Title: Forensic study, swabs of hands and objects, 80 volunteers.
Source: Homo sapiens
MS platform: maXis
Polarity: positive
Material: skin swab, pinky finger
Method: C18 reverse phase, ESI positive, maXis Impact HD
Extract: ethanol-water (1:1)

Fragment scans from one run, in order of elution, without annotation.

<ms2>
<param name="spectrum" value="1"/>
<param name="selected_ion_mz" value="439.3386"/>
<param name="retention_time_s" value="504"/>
<mz_values>439.3386 437.5005 418.3348 400.0595 395.2589 392.7809 373.8517 357.1836 354.7570 337.1074 331.0867 329.1183 322.9624 319.0411 292.0791 283.1588 234.1791 227.1957 217.2014 206.9341 133.9906 123.0430 114.0920 112.9736 109.0633</mz_values>
<intensity_values>1.00 0.12 0.11 0.08 0.09 0.09 0.10 0.14 0.12 0.11 0.08 0.12 0.09 0.09 0.05 0.11 0.08 0.13 0.15 0.01 0.10 0.12 0.11 0.08 0.14</intensity_values>
</ms2>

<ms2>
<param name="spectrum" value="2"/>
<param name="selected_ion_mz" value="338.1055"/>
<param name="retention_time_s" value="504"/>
<mz_values>336.2976 336.1299 336.0898 334.3210 320.2780 307.2919 299.3225 299.2998 298.3125 279.1390 275.9267 263.1117 203.0661 190.0991 187.8774 184.9759 168.8642 152.1007 107.0259</mz_values>
<intensity_values>0.25 0.49 0.16 0.30 0.40 0.42 0.63 0.55 1.00 0.41 0.52 0.39 0.61 0.48 0.48 0.49 0.47 0.31 0.23</intensity_values>
</ms2>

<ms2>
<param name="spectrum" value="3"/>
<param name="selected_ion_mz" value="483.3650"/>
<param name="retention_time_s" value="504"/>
<mz_values>483.3685 481.5149 481.3021 480.5112 464.7004 462.7356 447.4062 446.7127 442.2994 436.8147 385.1867 371.3958 364.7788 337.1037 318.1115 315.1861 306.2718 302.1838 293.1536 288.2155 269.2935 235.2633 220.9351 188.9935 184.8867 159.0954 153.0215 143.9962</mz_values>
<intensity_values>1.00 0.38 0.32 0.98 0.39 0.38 0.36 0.29 0.42 0.32 0.27 0.34 0.40 0.35 0.32 0.32 0.34 0.42 0.30 0.34 0.38 0.54 0.40 0.30 0.43 0.44 0.31 0.35</intensity_values>
</ms2>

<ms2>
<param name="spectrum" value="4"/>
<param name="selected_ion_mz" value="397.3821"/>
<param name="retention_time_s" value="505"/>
<mz_values>397.3830 395.3067 388.2289 381.1941 377.7979 377.2726 368.2038 356.2562 323.1589 243.2033 189.1670 183.0478 175.1522 170.0520 164.1573 163.1524 161.1265 159.1179 158.9613 150.1311 147.1149 135.1211 133.1061 127.1427 121.0971 97.1008 90.9746 85.0983</mz_values>
<intensity_values>1.00 0.66 0.29 0.20 0.22 0.20 0.22 0.25 0.21 0.20 0.36 0.22 0.21 0.21 0.20 0.20 0.25 0.30 0.24 0.20 0.30 0.21 0.19 0.22 0.29 0.35 0.20 0.28</intensity_values>
</ms2>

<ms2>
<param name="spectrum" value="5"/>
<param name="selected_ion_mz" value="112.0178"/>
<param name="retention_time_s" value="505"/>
<mz_values>109.0155 99.0074</mz_values>
<intensity_values>1.00 0.67</intensity_values>
</ms2>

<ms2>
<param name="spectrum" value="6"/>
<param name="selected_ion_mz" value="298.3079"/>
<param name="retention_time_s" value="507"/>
<mz_values>298.3051 283.1725 279.2456 274.9241 270.1263 254.8300 251.9315 251.9063 247.0615 233.9091 225.1898 209.1047 184.8834 143.1104 117.9655 116.9701 111.1178 85.1003</mz_values>
<intensity_values>1.00 0.22 0.04 0.22 0.10 0.32 0.32 0.48 0.29 0.30 0.29 0.33 0.60 0.27 0.29 0.35 0.30 0.26</intensity_values>
</ms2>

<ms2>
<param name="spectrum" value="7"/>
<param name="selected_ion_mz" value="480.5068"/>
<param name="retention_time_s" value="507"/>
<mz_values>462.7874 457.8018 441.3329 441.1134 439.2241 439.1408 415.9723 415.0363 375.7957 374.3058 367.7505 353.1342 338.3389 334.8304 328.8086 312.8334 290.9695 286.8945 252.0483 247.0334 230.2414 228.2399 205.0968 194.7679 188.9062 147.0153 135.9190 120.9813</mz_values>
<intensity_values>0.51 0.56 0.46 0.57 0.68 1.00 0.56 0.65 1.00 0.79 0.61 0.71 0.72 0.56 0.76 0.44 0.78 0.65 0.49 0.64 0.76 0.93 0.49 0.71 0.53 0.57 0.78 0.58</intensity_values>
</ms2>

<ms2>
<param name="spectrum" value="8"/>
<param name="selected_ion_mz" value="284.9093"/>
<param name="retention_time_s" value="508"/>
<mz_values>283.2659 283.2238 283.1488 283.1020 281.0520 279.9037 261.9232 261.8936 259.8907 252.1837 244.1080 242.1212 240.8733 238.8781 236.8882 235.8949 234.2095 233.8932 223.2369 221.1036 218.9341 212.8842 210.8789 202.8565 194.8814 174.8631 135.1182 133.0603</mz_values>
<intensity_values>1.00 0.42 0.42 0.58 0.43 0.55 0.52 0.95 0.23 0.64 0.50 0.41 0.55 0.47 0.32 0.37 0.35 0.36 0.49 0.28 0.40 0.54 0.32 0.35 0.36 0.33 0.48 0.70</intensity_values>
</ms2>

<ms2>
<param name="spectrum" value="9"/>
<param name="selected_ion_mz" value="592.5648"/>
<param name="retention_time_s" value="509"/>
<mz_values>592.5661 590.5002 590.4664 589.4847 580.1409 572.3579 552.3007 549.4127 449.1744 377.8718 361.7973 354.3381 337.1734 313.2730 281.2756 280.2639 280.0767 268.2542 262.2453 234.2310 226.9263 224.9304 213.0440 192.9108 135.1021 133.0879 117.0905 115.0753</mz_values>
<intensity_values>0.45 0.67 0.70 0.62 0.47 0.42 0.49 0.60 0.62 0.55 0.64 0.48 0.60 0.47 1.00 0.48 0.44 0.52 0.48 0.66 0.60 0.49 0.66 0.42 0.55 0.63 0.78 0.58</intensity_values>
</ms2>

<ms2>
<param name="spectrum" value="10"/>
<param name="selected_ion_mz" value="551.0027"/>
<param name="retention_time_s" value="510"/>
<mz_values>549.4686 548.6021 540.5184 539.5050 537.9883 537.4821 536.9941 528.9969 528.4849 527.9916 527.4617 521.1121 489.3029 412.8361 327.8432 299.9232 298.3400 274.8746 251.0425 248.0123 242.9170 218.0668 202.0450 193.0168 191.1725 115.9655 108.0857 99.0807</mz_values>
<intensity_values>0.52 0.45 0.62 0.52 0.46 0.91 1.00 0.57 0.46 0.54 0.59 0.46 0.50 0.52 0.54 0.55 0.73 0.46 0.46 0.56 0.54 0.65 0.49 0.57 0.54 0.55 0.59 0.42</intensity_values>
</ms2>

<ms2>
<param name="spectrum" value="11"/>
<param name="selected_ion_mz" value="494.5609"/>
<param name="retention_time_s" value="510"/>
<mz_values>494.5649 492.3814 487.8046 451.3806 450.3886 449.4567 449.3711 430.2506 426.7816 406.7435 395.1803 354.9071 353.2276 349.2450 337.1041 333.0177 318.7859 313.3750 296.8722 295.9550 291.2680 284.8241 268.8210 267.1646 185.8883 184.8891 128.1468 127.1070</mz_values>
<intensity_values>1.00 0.27 0.18 0.21 0.21 0.20 0.18 0.24 0.17 0.17 0.20 0.17 0.24 0.17 0.17 0.17 0.16 0.26 0.19 0.25 0.20 0.17 0.21 0.22 0.17 0.23 0.21 0.22</intensity_values>
</ms2>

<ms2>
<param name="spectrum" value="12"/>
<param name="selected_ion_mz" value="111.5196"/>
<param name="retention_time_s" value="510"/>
<mz_values>110.0178 109.1257 109.0156 107.0159 105.9327 105.8959 101.0853 101.0124 100.0134 99.0107 98.0033 97.0084 92.0053 88.0055 78.9990</mz_values>
<intensity_values>0.39 0.09 0.50 0.46 0.11 0.18 0.14 0.87 0.83 0.50 0.38 1.00 0.06 0.47 0.30</intensity_values>
</ms2>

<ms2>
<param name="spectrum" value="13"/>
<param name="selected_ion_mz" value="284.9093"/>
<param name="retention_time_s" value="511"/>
<mz_values>283.2695 283.1223 281.9128 279.9237 263.8897 261.9525 261.8929 243.8868 243.1359 240.2074 238.8844 236.1608 235.9043 233.9016 232.8761 231.8973 230.8843 228.8920 228.2308 227.2559 220.8792 196.9852 192.8694 191.1698 163.1276 145.8222 95.0814 80.9509</mz_values>
<intensity_values>0.50 0.36 0.42 0.52 0.40 0.47 0.95 1.00 0.67 0.40 0.30 0.12 0.51 0.60 0.37 0.45 0.43 0.26 0.35 0.22 0.39 0.38 0.65 0.54 0.26 0.12 0.73 0.71</intensity_values>
</ms2>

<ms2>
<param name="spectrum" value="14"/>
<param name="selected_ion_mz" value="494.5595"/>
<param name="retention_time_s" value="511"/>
<mz_values>494.5640 492.3196 491.4026 489.7955 480.5130 475.2678 437.3721 437.3139 435.7107 428.7099 393.1675 347.8014 341.8251 321.1968 312.8298 298.9721 277.7991 267.7986 246.1281 244.8418 233.1158 205.1082 184.8987 184.1308 172.8634 158.9627 155.9768 136.0743</mz_values>
<intensity_values>1.00 0.27 0.13 0.20 0.27 0.41 0.19 0.36 0.33 0.11 0.27 0.36 0.18 0.28 0.04 0.07 0.46 0.24 0.34 0.13 0.27 0.32 0.41 0.08 0.22 0.23 0.46 0.37</intensity_values>
</ms2>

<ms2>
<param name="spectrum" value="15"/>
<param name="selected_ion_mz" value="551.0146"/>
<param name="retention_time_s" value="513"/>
<mz_values>548.3178 542.6581 540.4944 539.4982 538.0050 537.5025 537.0021 529.0010 527.9907 525.7005 502.9932 468.2383 348.9847 311.2353 301.1400 298.3422 282.8144 282.2898 264.2674 248.9019 226.1004 222.9430 197.2000 184.9489 117.0904 115.9617 95.0159 81.0295</mz_values>
<intensity_values>0.30 0.30 0.32 0.41 0.66 0.27 0.46 0.29 1.00 0.28 0.29 0.28 0.49 0.28 0.48 0.33 0.32 0.29 0.30 0.32 0.26 0.35 0.36 0.32 0.26 0.33 0.43 0.33</intensity_values>
</ms2>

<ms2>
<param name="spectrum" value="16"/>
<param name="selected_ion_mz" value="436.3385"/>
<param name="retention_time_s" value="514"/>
<mz_values>415.2995 415.2306 413.9111 412.8441 401.2814 398.8719 392.3244 391.8087 391.2816 388.0051 387.3515 377.7094 366.3907 365.0829 362.7962 355.7914 355.1992 350.1334 332.2853 279.1758 276.1581 259.1000 252.8726 232.9792 226.8963 216.0985 149.0250 125.0979</mz_values>
<intensity_values>0.27 0.31 0.33 0.60 0.60 0.45 0.48 0.34 0.38 0.40 0.44 0.37 0.32 0.31 0.45 0.29 0.32 0.53 0.57 0.66 0.45 0.34 0.54 0.45 0.45 0.49 1.00 0.64</intensity_values>
</ms2>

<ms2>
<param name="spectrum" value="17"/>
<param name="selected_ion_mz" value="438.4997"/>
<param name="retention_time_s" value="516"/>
<mz_values>438.5020 436.2086 434.1268 423.3306 409.2448 373.8096 371.1317 353.0817 342.8401 337.1951 324.8552 322.8590 307.3026 296.3380 282.8212 273.1009 264.2029 232.7789 220.0585 219.0364 208.9580 204.2605 203.0209 197.2196 190.9031 159.9743 139.0750 109.0986</mz_values>
<intensity_values>1.00 0.08 0.03 0.06 0.04 0.06 0.07 0.05 0.08 0.11 0.06 0.04 0.08 0.07 0.08 0.04 0.09 0.07 0.05 0.05 0.06 0.04 0.08 0.09 0.05 0.06 0.07 0.04</intensity_values>
</ms2>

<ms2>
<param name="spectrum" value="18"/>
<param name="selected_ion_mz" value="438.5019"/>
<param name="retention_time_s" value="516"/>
<mz_values>438.5024 436.3623 419.3807 407.7584 398.7646 395.2632 377.3154 374.8521 327.2387 318.0267 272.9236 270.3256 267.2815 236.0661 234.1428 232.8983 214.2585 203.1739 198.8505 190.9032 186.9794 183.0265 156.0760 155.0669 155.0397 140.9781 133.0971 83.8706</mz_values>
<intensity_values>1.00 0.06 0.05 0.05 0.05 0.07 0.05 0.08 0.04 0.06 0.06 0.07 0.06 0.07 0.08 0.07 0.08 0.05 0.06 0.07 0.06 0.05 0.04 0.08 0.04 0.04 0.05 0.05</intensity_values>
</ms2>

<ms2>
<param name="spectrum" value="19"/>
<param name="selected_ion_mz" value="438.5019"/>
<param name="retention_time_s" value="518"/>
<mz_values>438.5033 425.8625 398.2491 396.2522 394.7855 371.1666 365.7900 363.9333 355.8067 322.8094 294.0806 277.0378 271.1010 260.0226 229.0365 209.0186 197.2310 191.1864 187.2161 184.9762 181.0152 168.9730 167.1125 158.1543 152.0054 139.0470 107.9577 99.1184</mz_values>
<intensity_values>1.00 0.08 0.07 0.07 0.07 0.08 0.08 0.06 0.06 0.07 0.06 0.07 0.08 0.09 0.10 0.08 0.07 0.07 0.08 0.08 0.06 0.09 0.06 0.06 0.06 0.08 0.07 0.06</intensity_values>
</ms2>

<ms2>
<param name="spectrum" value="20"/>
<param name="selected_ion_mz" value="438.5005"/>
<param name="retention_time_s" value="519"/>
<mz_values>438.5025 436.3405 421.3701 420.2731 393.4595 376.7252 371.1628 354.8886 352.3914 322.7879 315.1407 314.8973 314.2592 298.7901 296.8690 283.8555 280.0503 269.8162 266.8529 255.1571 243.2798 242.2763 240.2723 231.1926 195.1344 188.9965 173.9944 172.1168</mz_values>
<intensity_values>1.00 0.05 0.04 0.05 0.04 0.04 0.04 0.05 0.04 0.04 0.04 0.04 0.05 0.04 0.05 0.05 0.06 0.06 0.04 0.05 0.05 0.04 0.05 0.04 0.06 0.04 0.04 0.04</intensity_values>
</ms2>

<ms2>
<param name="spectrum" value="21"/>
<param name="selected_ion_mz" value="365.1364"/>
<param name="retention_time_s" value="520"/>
<mz_values>349.1747 343.1755 337.2686 323.9605 323.1202 322.2132 320.8658 319.0630 305.7820 254.8746 251.2317 226.9542 220.8764 214.1277 189.1086 188.9992 184.8843 114.0943 97.1041</mz_values>
<intensity_values>0.58 0.65 1.00 0.43 0.48 0.63 0.71 0.74 0.49 0.55 0.83 0.63 0.88 0.49 0.71 1.00 0.12 0.63 0.88</intensity_values>
</ms2>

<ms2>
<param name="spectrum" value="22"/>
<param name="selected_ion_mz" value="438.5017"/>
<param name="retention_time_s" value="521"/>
<mz_values>438.5039 436.4289 436.2587 434.1271 433.2702 431.5216 430.9644 420.1751 420.0814 404.1259 394.8051 381.1015 380.4149 372.8036 357.3569 356.8910 322.8557 320.8621 301.8698 296.1397 268.7493 226.9473 186.2164 185.0329 182.8625 163.1428 162.9169 86.8661</mz_values>
<intensity_values>1.00 0.05 0.08 0.05 0.05 0.05 0.04 0.05 0.07 0.04 0.05 0.04 0.04 0.05 0.08 0.06 0.06 0.05 0.05 0.05 0.05 0.06 0.06 0.05 0.04 0.05 0.07 0.06</intensity_values>
</ms2>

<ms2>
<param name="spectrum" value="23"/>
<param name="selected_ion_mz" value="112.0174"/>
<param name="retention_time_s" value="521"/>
<mz_values>110.0174 109.0220 107.0088 106.0126 101.0094 100.8855 100.0194 99.9274 98.0072 88.0951</mz_values>
<intensity_values>0.43 0.36 0.47 0.30 0.28 0.31 0.45 0.18 1.00 0.07</intensity_values>
</ms2>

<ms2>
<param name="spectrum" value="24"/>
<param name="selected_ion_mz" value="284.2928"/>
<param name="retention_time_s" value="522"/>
<mz_values>284.2897 280.0435 279.8913 279.8339 278.9368 269.1405 263.8962 262.8961 261.9042 261.8839 256.9447 256.8873 253.8916 238.8753 235.9043 234.9009 233.9017 220.8822 216.9225 215.8824 208.8805 203.8943 203.8660 202.8851 195.1176 121.0054 115.9726 99.1163</mz_values>
<intensity_values>1.00 0.07 0.13 0.07 0.09 0.10 0.09 0.08 0.22 0.20 0.08 0.10 0.09 0.12 0.23 0.15 0.23 0.10 0.22 0.11 0.10 0.10 0.08 0.13 0.09 0.10 0.11 0.14</intensity_values>
</ms2>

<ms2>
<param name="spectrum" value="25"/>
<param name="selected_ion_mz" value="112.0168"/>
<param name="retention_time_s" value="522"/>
<mz_values>112.0185 109.0154 106.1190 106.0124 102.9062 102.0871 101.0125 100.0133 98.0066 97.0081 95.0620 92.8787 88.0039</mz_values>
<intensity_values>0.48 0.57 0.25 0.53 0.38 0.22 0.39 0.45 1.00 0.30 0.21 0.34 0.48</intensity_values>
</ms2>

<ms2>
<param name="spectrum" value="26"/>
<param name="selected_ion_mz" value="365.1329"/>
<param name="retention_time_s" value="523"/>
<mz_values>365.1328 363.1674 358.8691 345.2185 340.8703 339.8361 321.8991 311.2742 307.0763 296.0200 288.2125 265.2639 228.1468 226.9563 225.1183 184.8842 182.8975 168.0388 90.9785 89.0642</mz_values>
<intensity_values>1.00 0.27 0.22 0.31 0.24 0.16 0.29 0.22 0.29 0.37 0.44 0.26 0.24 0.24 0.31 0.31 0.35 0.35 0.19 0.48</intensity_values>
</ms2>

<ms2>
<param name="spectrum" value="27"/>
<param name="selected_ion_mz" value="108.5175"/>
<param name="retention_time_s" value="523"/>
<mz_values>100.0169 98.0172 89.1149</mz_values>
<intensity_values>0.93 1.00 0.17</intensity_values>
</ms2>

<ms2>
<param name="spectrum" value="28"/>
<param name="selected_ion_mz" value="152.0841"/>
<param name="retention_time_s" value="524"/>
<mz_values>133.9218 125.0824 112.0165</mz_values>
<intensity_values>0.56 0.39 1.00</intensity_values>
</ms2>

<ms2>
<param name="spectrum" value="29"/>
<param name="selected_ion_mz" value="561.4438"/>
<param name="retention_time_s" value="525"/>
<mz_values>561.4382 559.5330 559.5031 559.4268 559.3789 558.0572 497.2809 450.7726 447.7178 420.8191 367.1446 365.1969 363.8913 337.0566 325.2030 317.0030 303.2979 300.0799 289.8414 264.2708 249.1468 231.0474 184.8896 158.9527 155.9693 148.9231 125.0312 91.9233</mz_values>
<intensity_values>0.69 0.52 0.71 0.51 0.77 0.46 0.59 0.40 0.73 0.57 0.51 1.00 0.43 0.41 0.53 0.78 0.59 0.43 0.39 0.51 0.57 0.98 0.48 0.65 0.83 0.54 0.49 0.43</intensity_values>
</ms2>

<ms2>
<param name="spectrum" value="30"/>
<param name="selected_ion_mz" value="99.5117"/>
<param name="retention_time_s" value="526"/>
<mz_values>98.0032 97.0096 89.0022 88.0038 76.9365 74.9393</mz_values>
<intensity_values>0.22 1.00 0.29 0.61 0.25 0.18</intensity_values>
</ms2>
